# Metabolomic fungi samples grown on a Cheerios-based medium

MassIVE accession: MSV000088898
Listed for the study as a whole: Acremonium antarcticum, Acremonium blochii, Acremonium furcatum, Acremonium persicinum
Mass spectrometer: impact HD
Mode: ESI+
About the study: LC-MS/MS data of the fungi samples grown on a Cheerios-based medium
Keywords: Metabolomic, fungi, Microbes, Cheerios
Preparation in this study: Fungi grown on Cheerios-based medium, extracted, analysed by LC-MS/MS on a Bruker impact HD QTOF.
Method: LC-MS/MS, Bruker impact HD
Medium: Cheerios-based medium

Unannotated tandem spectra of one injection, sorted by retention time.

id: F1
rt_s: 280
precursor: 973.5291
MZ: [341.1270, 338.1187, 359.1368, 342.1297, 497.1872, 497.6895, 360.1391, 339.1218]
ab: [1000, 346, 297, 135, 82, 54, 46, 43]

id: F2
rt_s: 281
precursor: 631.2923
MZ: [319.1438, 159.0910, 307.1091, 291.1492, 320.1473, 132.0800, 253.1339, 631.2902, 423.2201, 559.2368, 201.1029, 188.0713, 95.0486, 422.2077, 311.1414]
ab: [1000, 314, 185, 185, 175, 162, 161, 109, 78, 65, 60, 46, 45, 43, 43]

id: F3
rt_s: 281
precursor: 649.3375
MZ: [331.1885, 577.2820, 649.3404, 299.1392, 185.1068, 319.1448, 578.2852, 437.2344, 574.2543, 348.1391, 332.1913, 339.1361, 591.2979, 95.0496, 253.1332, 186.1095, 575.2588, 335.2199, 340.1379, 483.2397, 647.3221, 300.1422, 592.2929, 579.2894, 480.2109, 330.1299, 159.0902, 646.3105, 393.1820, 481.2223, 123.0420, 320.1488, 311.1414, 169.0835, 349.1450, 255.1477]
ab: [1000, 898, 729, 587, 513, 471, 312, 227, 222, 208, 204, 192, 186, 169, 150, 127, 117, 114, 114, 113, 111, 109, 103, 102, 102, 95, 91, 91, 85, 78, 70, 70, 68, 67, 62, 61]

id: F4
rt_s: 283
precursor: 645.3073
MZ: [573.2501, 185.1071, 479.2078, 574.2533, 95.0487, 645.3092, 437.2334, 577.2823, 480.2102, 338.1624, 575.2573, 299.1387, 253.1333, 255.1517, 183.0925, 481.2190, 329.1572, 295.1089, 462.2451, 159.0914, 186.1107, 326.1657, 198.1114, 197.1073]
ab: [1000, 581, 497, 449, 329, 325, 221, 189, 170, 129, 117, 92, 90, 83, 82, 75, 64, 61, 57, 50, 43, 43, 40, 40]

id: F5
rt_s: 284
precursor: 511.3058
MZ: [439.2491, 441.2653, 437.2345, 159.0915, 185.1066, 440.2527, 255.1491, 442.2671, 438.2373, 511.3083, 198.1147, 197.1071, 453.2666, 381.1968, 183.0926, 326.1682, 323.1537, 340.1804, 509.2920, 343.1915, 451.2513, 455.2816, 257.1623, 341.1670, 95.0481, 309.1393, 339.1835, 199.1240, 357.2073, 160.0959, 267.1501, 436.2331, 168.0830, 452.2479, 496.2927, 239.1274]
ab: [1000, 898, 777, 359, 331, 313, 263, 261, 197, 197, 192, 167, 128, 126, 122, 115, 114, 100, 98, 94, 90, 70, 67, 67, 65, 65, 64, 61, 55, 55, 52, 50, 48, 46, 45, 45]

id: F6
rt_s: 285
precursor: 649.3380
MZ: [437.2339, 649.3397, 438.2373, 326.1654, 185.1081, 253.1339, 577.2846, 159.0907, 451.2502, 141.0549, 255.1511, 439.2439, 509.2925, 452.2513, 197.1065]
ab: [1000, 542, 335, 208, 174, 160, 135, 119, 72, 57, 53, 49, 47, 45, 42]

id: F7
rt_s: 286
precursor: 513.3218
MZ: [441.2642, 439.2482, 442.2673, 513.3256, 159.0904, 185.1075, 440.2526, 255.1488, 381.1947, 455.2806, 197.1078, 340.1820, 511.3072, 453.2640, 438.2454, 198.1134, 326.1658, 443.2756, 183.0926, 199.1200, 323.1513, 130.0643, 257.1642, 181.0824, 456.2648, 341.1676, 496.3014, 195.0994, 311.1517, 186.1092, 123.0406, 137.0567]
ab: [1000, 556, 312, 292, 218, 198, 189, 135, 121, 115, 100, 100, 99, 84, 84, 80, 79, 65, 63, 59, 58, 56, 55, 55, 50, 50, 49, 48, 42, 41, 40, 40]

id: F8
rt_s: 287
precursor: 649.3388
MZ: [437.2346, 649.3393, 438.2378, 326.1664, 253.1338, 185.1072, 159.0919, 577.2816, 451.2518, 255.1489, 439.2398, 509.2932, 327.1693, 95.0492]
ab: [1000, 453, 332, 198, 117, 111, 101, 98, 70, 47, 47, 46, 43, 42]

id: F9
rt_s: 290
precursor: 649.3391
MZ: [437.2346, 649.3390, 438.2374, 326.1652, 185.1076, 577.2811, 159.0920, 253.1346, 451.2507, 578.2831, 339.2515, 439.2404, 327.1693, 255.1512, 343.1906, 579.2983, 509.2880]
ab: [1000, 387, 335, 201, 105, 101, 91, 83, 71, 60, 57, 52, 49, 48, 47, 45, 45]

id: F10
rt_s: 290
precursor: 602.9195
MZ: [194.1535, 222.1485, 556.4188, 111.0803, 312.2285, 546.3591, 195.1589, 328.2254, 223.1539, 123.0421, 84.0797, 397.2827, 557.4156, 526.3575, 160.1436, 593.9097, 441.3014, 181.0833, 123.0819, 327.1440, 245.1990, 330.2500, 435.2892, 410.2610, 142.1329, 239.1777, 564.3709, 195.1004, 601.3242, 209.0764, 155.0672, 227.1765, 284.1236]
ab: [1000, 837, 501, 194, 183, 168, 120, 103, 83, 82, 76, 76, 67, 67, 62, 57, 57, 54, 53, 53, 53, 53, 45, 43, 42, 42, 42, 41, 41, 41, 41, 40, 40]

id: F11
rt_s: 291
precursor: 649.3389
MZ: [437.2340, 649.3386, 438.2377, 326.1655, 185.1075, 577.2814, 253.1345, 159.0923, 451.2482, 509.2880, 439.2396, 255.1505, 343.1899, 123.0407, 483.2440, 408.3107, 578.2826]
ab: [1000, 406, 370, 236, 219, 189, 125, 105, 80, 73, 71, 56, 51, 47, 46, 42, 40]

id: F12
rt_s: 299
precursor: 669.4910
MZ: [669.4921, 385.2561, 367.2457, 651.4796, 386.2581, 123.0416, 159.0894, 368.2480, 652.4926, 237.1088, 195.0970, 137.0570, 399.2545, 223.0936, 181.0800, 224.1458, 209.0781, 365.1979, 251.1247, 329.1573, 293.1716, 357.1523, 367.1691, 341.1552, 193.0839, 267.1232, 311.1524, 270.1462, 293.1322, 165.0536, 295.1563, 323.1534, 197.0765, 307.2272, 135.0807, 211.0944]
ab: [1000, 220, 103, 88, 34, 26, 24, 21, 21, 20, 20, 19, 16, 16, 16, 16, 15, 15, 14, 13, 12, 12, 12, 11, 11, 11, 10, 10, 10, 10, 10, 10, 10, 10, 9, 9]

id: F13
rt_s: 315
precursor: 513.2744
MZ: [130.0650, 131.0678, 123.0418, 121.1000, 137.0593, 181.0805, 179.1054, 197.0812, 195.0977, 237.1101, 511.2486, 193.0875, 317.2091, 209.0778, 166.0522, 295.1487, 163.0743]
ab: [1000, 128, 123, 100, 74, 67, 55, 54, 50, 48, 47, 46, 45, 45, 44, 42, 42]

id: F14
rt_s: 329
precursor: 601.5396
MZ: [279.1200, 284.1036, 123.0400, 346.2701, 277.1035, 137.0568, 281.1322, 181.0842, 133.0860, 281.0959, 341.1546, 223.0972, 279.1546, 318.0674, 209.0739, 279.1997, 599.3068, 277.1744, 239.0939, 255.1199, 295.1526, 221.1130, 179.1050, 238.1124, 263.1238, 283.1100, 599.3466, 177.1111, 195.0999, 277.1440, 279.0872, 325.1555, 285.1066, 97.0627, 415.2447, 385.1979]
ab: [1000, 456, 395, 377, 331, 319, 317, 305, 296, 288, 276, 261, 219, 195, 193, 177, 175, 165, 162, 148, 147, 142, 141, 141, 141, 129, 128, 125, 125, 125, 123, 123, 121, 119, 119, 118]

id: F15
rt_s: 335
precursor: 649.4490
MZ: [649.4520, 329.1512, 181.0832, 123.0416, 137.0578, 647.3902, 123.0828, 195.1005, 255.1197, 191.0695, 211.0915, 407.2056, 237.1143, 291.1535, 251.1224, 325.0650, 361.2735, 265.1360, 307.1518, 271.1103, 197.0790, 209.0798, 247.1349, 313.1716, 337.1209, 349.2687, 193.0841, 385.1822, 267.1225, 351.1743, 235.1313, 325.1587, 295.1454, 321.1724, 361.2320, 335.2188]
ab: [1000, 266, 239, 200, 184, 154, 152, 144, 143, 135, 129, 126, 121, 121, 120, 108, 108, 107, 105, 104, 101, 100, 100, 99, 98, 92, 90, 90, 89, 85, 85, 85, 84, 83, 83, 82]

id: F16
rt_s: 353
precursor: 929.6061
MZ: [476.2973, 474.2831, 475.2860, 477.3018, 478.2990, 543.3391, 123.0406, 255.1207, 197.0787, 475.2149, 283.1131, 467.2275, 137.0545, 237.1150, 477.2313, 481.2368, 195.0972, 473.2362, 269.1362, 441.2168, 209.0814, 481.2769, 353.1935, 123.0791, 567.3152, 223.0916, 253.1429, 499.2645, 927.4841, 181.0838, 253.1000]
ab: [1000, 750, 341, 207, 96, 92, 81, 81, 73, 72, 68, 68, 66, 64, 62, 60, 60, 59, 58, 54, 49, 46, 45, 43, 43, 43, 43, 42, 41, 40, 40]

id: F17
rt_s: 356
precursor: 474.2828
MZ: [474.2828, 197.0806, 139.0741, 123.0801, 271.2081, 420.2346, 209.0765, 123.0410, 418.2155, 193.0845, 135.1205, 191.0658, 195.0959, 137.0559, 151.1095, 395.2920, 165.0526, 223.0993, 261.1579, 97.0654, 191.1039, 179.1074, 203.1472, 389.3075, 155.0661, 419.3180, 357.1602, 269.1437, 151.0800, 272.2098, 388.2937, 417.3018, 177.0896, 251.0867, 281.0997, 110.0641]
ab: [1000, 131, 129, 107, 93, 93, 86, 80, 80, 78, 74, 69, 67, 65, 65, 64, 59, 51, 51, 50, 49, 49, 49, 47, 47, 45, 44, 42, 38, 38, 37, 37, 36, 35, 35, 33]

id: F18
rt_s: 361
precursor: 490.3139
MZ: [490.3144, 488.2998, 434.2525, 488.3706, 432.2379, 487.3644, 209.0784, 435.2593, 241.0864, 123.0411, 169.1012, 97.0637, 197.0805, 181.0847, 447.2845, 431.3147, 137.0967, 121.1007, 207.0971, 305.1771, 109.1009, 433.2444, 307.1486]
ab: [1000, 214, 54, 51, 40, 37, 24, 20, 18, 16, 13, 12, 11, 11, 11, 10, 10, 9, 9, 9, 9, 9, 9]

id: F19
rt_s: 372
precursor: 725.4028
MZ: [287.0915, 299.0550, 247.0606, 331.0822, 272.0670, 445.3097, 541.2578, 539.2422, 285.0762, 665.3838, 300.0591, 505.3315, 540.2478, 693.3815, 288.0938, 666.3810, 243.1736, 523.2462, 521.2328, 661.3517, 446.3141, 219.0657, 271.0620, 332.0843, 503.3138, 542.2581, 725.4082, 647.3719, 273.0719, 633.3625, 123.0415, 447.1546, 675.3652, 248.0630, 395.3327, 427.3013]
ab: [1000, 825, 496, 370, 322, 320, 271, 221, 197, 182, 173, 161, 157, 146, 120, 119, 117, 116, 106, 105, 101, 98, 95, 88, 88, 85, 82, 81, 80, 69, 68, 65, 65, 63, 60, 60]

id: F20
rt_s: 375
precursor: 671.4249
MZ: [671.4244, 407.2411, 360.2147, 408.2447, 361.2182, 123.0418, 615.3608, 209.0796, 181.0845, 669.4101, 237.1107, 151.0727, 137.0573, 362.2223, 223.0944, 195.0982]
ab: [1000, 476, 426, 102, 96, 49, 41, 36, 29, 27, 25, 25, 24, 23, 22, 21]

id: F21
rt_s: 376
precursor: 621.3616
MZ: [621.3618, 521.3091, 519.2935, 565.3001, 540.0051, 522.3127, 520.2963, 566.3002, 393.9700, 123.0420, 618.3639, 558.0158]
ab: [1000, 57, 38, 25, 19, 17, 10, 6, 6, 6, 5, 5]

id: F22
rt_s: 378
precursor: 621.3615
MZ: [621.3610, 540.0066, 477.9888, 558.0158, 619.4406, 415.9713, 519.2971, 475.9931, 413.9779, 393.9685, 181.0833, 197.0788, 455.9828, 193.0823, 123.0416, 619.3760, 237.1155, 320.1487, 249.1087, 271.1168, 209.0789, 295.1453, 369.1855, 309.1301, 618.4806, 381.1862, 521.2960, 565.3017, 101.0591, 223.0958, 559.0228, 618.3979, 267.1177, 235.1247, 207.0990, 541.0199]
ab: [1000, 287, 142, 124, 123, 79, 72, 64, 58, 56, 56, 54, 51, 49, 49, 42, 40, 37, 37, 36, 35, 35, 34, 34, 32, 31, 31, 30, 30, 29, 29, 29, 29, 28, 27, 26]

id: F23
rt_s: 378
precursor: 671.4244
MZ: [671.4241, 407.2419, 271.0601, 360.2150, 450.2685, 449.2679, 417.1710, 443.2039, 408.2446, 361.2165, 272.0636, 376.1968, 123.0419, 375.1947, 541.2964, 209.0778, 217.0491, 285.0741, 279.1571, 137.0571, 451.2705, 181.0832, 329.1543, 195.0993, 223.0947, 237.1097, 509.2289, 255.1197, 418.1748, 179.0680, 348.2051, 524.3391, 201.1287, 151.0745, 542.2959, 347.1951]
ab: [1000, 773, 686, 580, 261, 192, 186, 148, 134, 133, 113, 112, 111, 101, 97, 91, 86, 80, 73, 70, 70, 64, 61, 59, 56, 55, 55, 54, 53, 48, 47, 46, 46, 45, 44, 43]

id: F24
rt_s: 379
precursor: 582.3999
MZ: [230.1177, 302.1025, 276.1240, 179.0338, 232.1334, 231.1205, 332.1858, 260.0925, 274.1078, 376.1765, 303.1057, 206.0818, 304.1181, 258.1127, 322.1279, 202.1221, 204.1386, 246.1123, 320.1130, 228.1023, 151.0389, 292.1181, 277.1270, 123.0428, 249.1121, 203.1074, 256.0985, 294.1346, 325.2145]
ab: [1000, 430, 422, 315, 172, 169, 143, 126, 106, 93, 91, 86, 78, 78, 77, 70, 64, 62, 62, 61, 54, 53, 52, 52, 51, 51, 43, 43, 41]

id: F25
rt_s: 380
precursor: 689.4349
MZ: [689.4348, 353.1743, 307.0984, 181.0842, 123.0417, 137.0569, 381.1678, 279.1010, 197.0765, 209.0779, 237.1093, 687.4852, 633.3671, 255.1210, 472.2718, 223.0934, 357.1510, 546.3431, 183.0643, 251.1021, 265.0850, 351.1620, 329.1526, 325.1729, 341.1540, 307.1516, 283.1148, 193.0846, 239.0914, 177.0896, 369.1898, 295.1578, 354.1726, 311.1449, 309.1298, 211.0950]
ab: [1000, 118, 111, 97, 83, 66, 62, 61, 53, 50, 50, 49, 49, 47, 46, 41, 39, 38, 37, 34, 34, 33, 33, 32, 32, 32, 32, 32, 32, 31, 31, 31, 30, 30, 28, 27]

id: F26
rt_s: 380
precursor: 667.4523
MZ: [449.2654, 375.1917, 450.2694, 523.3387, 347.1960, 421.2712, 273.1232, 376.1933, 245.1285, 123.0422, 524.3417, 348.1977, 209.0779]
ab: [1000, 408, 266, 214, 207, 126, 105, 101, 82, 60, 59, 51, 41]

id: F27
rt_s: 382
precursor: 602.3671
MZ: [602.3660, 548.3190, 353.1730, 123.0418, 279.1576, 341.1627, 543.3748, 251.1055, 329.1577, 546.2989, 279.1040, 197.0792, 237.1079, 181.0816, 255.1219, 307.0975, 313.1630, 137.0567, 223.0994, 331.1565, 253.1061, 139.0725, 123.0794, 295.1494, 325.1680, 237.1511, 209.0741, 297.1344, 276.1260, 297.1708, 221.1145, 285.1289, 307.1599, 323.1448, 311.1465, 267.1207]
ab: [1000, 224, 180, 165, 156, 124, 116, 115, 114, 113, 107, 107, 105, 100, 99, 97, 97, 86, 80, 76, 74, 66, 65, 65, 65, 64, 64, 63, 62, 62, 60, 59, 58, 58, 57, 55]

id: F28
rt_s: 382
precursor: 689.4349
MZ: [689.4367, 329.1570, 686.4491, 195.0999, 181.0835, 123.0421, 255.1223, 137.0566, 209.0757, 197.0786, 253.1111, 687.4825, 369.1864, 307.0976, 267.1166, 343.1678, 351.1558, 163.0719, 687.4437, 325.1656, 387.1952, 353.2299, 193.0803, 239.1215, 297.1346, 237.1075, 687.3836, 251.1231, 311.1534, 121.0615, 323.1625, 183.0639, 413.1752, 210.0825, 427.2322, 179.0688]
ab: [1000, 324, 237, 222, 212, 210, 205, 176, 167, 157, 156, 134, 131, 129, 127, 120, 113, 109, 107, 100, 96, 95, 94, 89, 89, 88, 86, 84, 84, 84, 84, 83, 83, 81, 79, 78]

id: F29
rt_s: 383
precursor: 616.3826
MZ: [616.3823, 560.3211, 562.3347, 561.3254, 486.2449, 563.3424, 181.0829, 504.2538, 123.0424, 613.4465, 244.1326, 255.1202, 197.0761, 336.1484, 290.1391]
ab: [1000, 79, 41, 27, 13, 10, 9, 8, 7, 6, 6, 6, 6, 5, 5]

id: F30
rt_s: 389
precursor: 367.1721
MZ: [123.0411, 209.0770, 237.1101, 367.1679, 179.0656, 181.0837, 365.1954, 183.0641, 123.0813, 307.1497, 284.2938, 125.0188, 121.0614, 309.1613, 223.0958, 195.1011, 97.0632, 137.0526, 191.0672, 365.1599, 193.0853, 177.0879, 279.1573, 261.1530, 109.1042, 179.1068, 137.0974, 251.1256, 295.1151, 310.3036, 124.0833, 137.1369, 279.1267, 221.1164, 235.1344, 101.0610]
ab: [1000, 902, 715, 615, 529, 444, 424, 410, 406, 387, 344, 326, 287, 257, 255, 248, 242, 223, 223, 214, 212, 208, 203, 198, 194, 193, 189, 182, 168, 162, 160, 160, 155, 150, 148, 146]

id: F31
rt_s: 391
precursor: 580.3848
MZ: [580.3851, 404.2437, 302.1755, 478.3159, 330.1705, 348.1815, 362.2327, 524.3224, 376.2480, 405.2481, 202.1236, 479.3194, 303.1794, 228.1013, 274.1088, 246.1127, 304.1891, 506.3118, 184.0967, 422.2540, 525.3270, 363.2347, 200.1058, 480.3303, 331.1762, 276.1976, 320.1869, 306.1701, 349.1856, 308.1860, 288.1596, 378.2645, 260.1624, 274.1818, 377.2494, 423.2577]
ab: [1000, 288, 244, 200, 159, 153, 129, 83, 78, 64, 64, 58, 54, 53, 47, 45, 44, 43, 41, 38, 38, 36, 31, 30, 27, 26, 26, 24, 24, 22, 22, 22, 21, 21, 20, 19]

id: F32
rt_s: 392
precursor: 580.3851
MZ: [580.3835, 478.3143, 404.2435, 123.0419, 295.1495, 302.1774, 362.2328, 237.1117, 376.2512, 209.0781, 137.0574, 348.1802, 223.0955, 255.1206, 267.1194, 195.0993, 221.1156, 202.1256, 479.3206, 177.0872, 577.3754, 330.1717, 281.1319, 311.1486, 325.1646, 163.0723, 323.1478, 293.1344, 181.0871, 153.0503, 276.1950, 337.1646, 321.1717, 179.1037, 309.1640, 339.1405]
ab: [1000, 471, 381, 355, 337, 326, 236, 234, 232, 227, 192, 167, 159, 158, 154, 153, 150, 148, 146, 146, 141, 138, 137, 136, 136, 134, 132, 131, 130, 128, 128, 125, 124, 123, 123, 122]

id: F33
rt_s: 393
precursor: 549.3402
MZ: [549.3393, 225.0744, 185.0827, 547.3765, 546.3764, 123.0420, 489.3195, 167.0696, 491.3325, 439.2281, 139.0731, 179.0680, 547.5282, 379.2104, 437.2144, 547.4257, 281.1387, 181.0849, 207.0638, 161.0600, 277.1458, 279.1219, 193.0818, 474.4335, 209.0802, 321.1323, 377.1951, 237.1088, 255.1186, 197.0799, 434.2539, 137.0565, 281.1008, 109.1030, 191.0667, 179.1086]
ab: [1000, 437, 427, 328, 316, 308, 272, 176, 176, 161, 160, 147, 147, 137, 132, 130, 121, 118, 117, 103, 98, 97, 89, 87, 84, 84, 84, 84, 82, 77, 76, 73, 73, 72, 72, 71]

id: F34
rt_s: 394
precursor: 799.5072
MZ: [799.5087, 663.4079, 279.1578, 743.4485, 664.4080, 407.2376, 123.0405, 181.0819, 209.0778, 253.1053, 237.1085, 797.4893, 578.3525, 137.0566, 197.0779, 280.1603, 360.2139, 266.1507, 255.1205, 744.4548, 195.1000, 425.2176, 295.1496, 193.0838, 311.1509, 235.1331, 383.1712, 385.1832, 443.2249, 379.1765, 652.4254, 267.1214, 239.0883, 399.1991, 504.2748, 179.0695]
ab: [1000, 98, 94, 52, 47, 36, 35, 30, 28, 26, 24, 24, 23, 23, 22, 21, 20, 20, 19, 19, 19, 17, 17, 15, 15, 15, 14, 14, 14, 14, 14, 14, 13, 13, 13, 12]

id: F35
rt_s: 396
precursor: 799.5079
MZ: [799.5082, 407.2409, 488.2982, 663.4080, 489.3026, 408.2445, 279.1576, 664.4102, 219.1237, 151.0725, 360.2166, 490.3062, 123.0408]
ab: [1000, 412, 316, 127, 102, 99, 55, 53, 30, 30, 19, 18, 17]

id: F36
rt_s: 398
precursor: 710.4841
MZ: [376.1393, 330.1340, 284.1281, 348.1445, 302.1393, 286.1439, 386.1967, 394.1508, 404.2080, 312.1234, 358.1291, 256.1333, 332.1490, 377.1428, 450.2126, 314.1393, 331.1368, 358.2023, 304.1526, 285.1309, 260.1277, 349.1483, 274.1444, 303.1406, 506.2775, 387.1993, 366.1534, 258.1493, 374.1227, 460.2709, 276.1585, 287.1469, 179.0343, 320.1489, 405.2111, 432.2013]
ab: [1000, 954, 765, 718, 691, 483, 451, 367, 304, 279, 261, 217, 215, 214, 196, 191, 187, 182, 178, 154, 150, 132, 126, 119, 111, 103, 96, 94, 94, 94, 85, 82, 82, 79, 67, 67]

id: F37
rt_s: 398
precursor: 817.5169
MZ: [817.5186, 761.4594, 762.4598, 645.4160, 255.1198, 123.0403, 253.1029, 814.5255, 267.1180, 137.0573, 197.0774, 732.4556, 237.1068, 815.4200, 221.1152]
ab: [1000, 25, 13, 12, 9, 9, 7, 7, 6, 6, 6, 5, 5, 5, 5]

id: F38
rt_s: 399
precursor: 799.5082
MZ: [799.5112, 578.3522, 407.2423, 577.3511, 503.2757, 429.2055, 652.4244, 137.0575, 579.3558, 123.0416, 253.1066, 504.2814, 663.4031, 430.2085, 488.2975, 401.2039, 441.2071, 447.2133, 197.0785, 653.4304, 402.2113, 237.1089, 223.0924, 193.0858, 522.2923, 267.1201, 209.0820, 373.2147, 306.1296, 521.2878, 439.1934, 651.4213, 255.1226, 293.1368, 448.2175, 419.2188]
ab: [1000, 502, 340, 283, 219, 214, 213, 177, 155, 149, 143, 138, 132, 129, 128, 125, 123, 119, 107, 97, 92, 91, 90, 89, 84, 81, 81, 80, 75, 69, 68, 67, 66, 65, 64, 62]

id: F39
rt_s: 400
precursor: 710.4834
MZ: [284.1268, 330.1343, 386.1967, 358.2018, 374.1231, 302.1382, 376.1383, 460.2698, 256.1325, 181.0826, 328.1177, 346.1294, 430.1838, 260.0924, 123.0409, 197.0781, 263.1259, 251.0569, 348.1477, 358.1331, 237.1082, 286.1425, 404.2082, 330.2057, 221.1155, 285.1277, 300.1245, 385.1821, 387.1937, 125.0219, 209.0792, 403.1985, 708.4588, 195.0996, 359.2051, 506.3376]
ab: [1000, 951, 807, 744, 663, 508, 496, 400, 390, 319, 314, 283, 278, 266, 261, 261, 260, 231, 228, 225, 209, 206, 206, 187, 184, 183, 183, 171, 169, 159, 158, 157, 156, 155, 154, 151]

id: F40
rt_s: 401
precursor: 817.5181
MZ: [817.5173, 814.5274, 761.4637, 815.5456, 137.0562, 255.1197, 365.1947, 197.0809, 123.0416, 757.4947, 645.4123, 407.2414, 399.1982, 477.3085, 560.3944, 441.2104, 367.1690, 408.2440, 209.0794, 223.0981, 385.1952, 237.1066, 253.1026, 403.1925, 381.1808, 193.0847, 211.0908, 558.3711, 329.1595, 267.1165, 279.1550, 489.2965, 488.2974, 758.5028, 235.1333, 339.1453]
ab: [1000, 48, 29, 24, 22, 21, 20, 17, 17, 16, 16, 16, 14, 14, 14, 13, 13, 13, 13, 13, 13, 13, 12, 12, 12, 12, 11, 11, 11, 11, 11, 10, 10, 10, 10, 10]
